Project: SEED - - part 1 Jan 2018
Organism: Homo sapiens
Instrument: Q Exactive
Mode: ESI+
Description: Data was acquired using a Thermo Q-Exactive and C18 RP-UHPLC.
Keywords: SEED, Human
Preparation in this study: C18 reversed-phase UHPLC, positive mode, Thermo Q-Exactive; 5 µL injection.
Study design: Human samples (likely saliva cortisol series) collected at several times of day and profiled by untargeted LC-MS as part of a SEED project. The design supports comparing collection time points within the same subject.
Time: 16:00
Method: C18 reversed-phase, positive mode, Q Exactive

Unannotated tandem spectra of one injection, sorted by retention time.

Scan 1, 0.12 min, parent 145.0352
         m/z         Int.
=========================
     56.9653         0.05
     84.9598         1.00
     85.9631         0.03
     97.0077         0.06
    102.9702         0.28
    120.9809         0.15
    121.9662         0.07
    122.0192         0.81
    138.9912         0.03

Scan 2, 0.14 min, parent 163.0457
         m/z         Int.
=========================
     55.9349         0.04
     80.9451         0.14
     84.9598         0.40
     90.9476         0.03
     98.9553         0.04
    102.9703         0.12
    105.0338         0.08
    116.9661         0.50
    120.9807         0.05
    138.9861         0.04
    139.9821         1.00
    140.0296         0.18
    140.9822         0.05
    163.0462         0.09

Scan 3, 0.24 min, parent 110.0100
         m/z         Int.
=========================
     68.9825         0.08
     82.0139         0.04
     83.0604         0.03
     86.9928         0.23
     87.0040         0.10
    100.0243         0.52
    101.0251         0.03
    105.0033         1.00
    106.0041         0.06

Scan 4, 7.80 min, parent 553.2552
         m/z         Int.
=========================
     55.9781         0.04
     71.0568         0.04
     89.0597         0.10
    114.8532         0.04
    133.0858         0.05
    168.8439         0.04
    256.8301         0.05
    553.2566         1.00

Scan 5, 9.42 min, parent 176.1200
         m/z         Int.
=========================
     56.0680         0.03
    100.0838         0.04
    135.0790         0.06
    135.0910         0.07
    136.0874         0.04
    148.0866         0.05
    158.0712         0.04
    176.1180         1.00

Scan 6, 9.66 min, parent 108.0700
         m/z         Int.
=========================
     72.0485         0.17
    108.0682         1.00

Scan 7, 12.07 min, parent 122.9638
         m/z         Int.
=========================
     56.9652         0.30
     70.0128         0.21
     79.0180         1.00
     88.0231         0.25

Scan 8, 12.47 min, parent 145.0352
         m/z         Int.
=========================
     56.9653         0.03
     62.9294         0.08
     84.9598         1.00
     97.0075         0.05
     99.0443         0.02
    102.9702         0.25
    103.9556         0.05
    116.9719         0.06
    118.9673         0.05
    119.9753         0.02
    120.9808         0.14
    121.9661         0.55
    122.0192         0.62
    126.9720         0.03
    140.9513         0.02
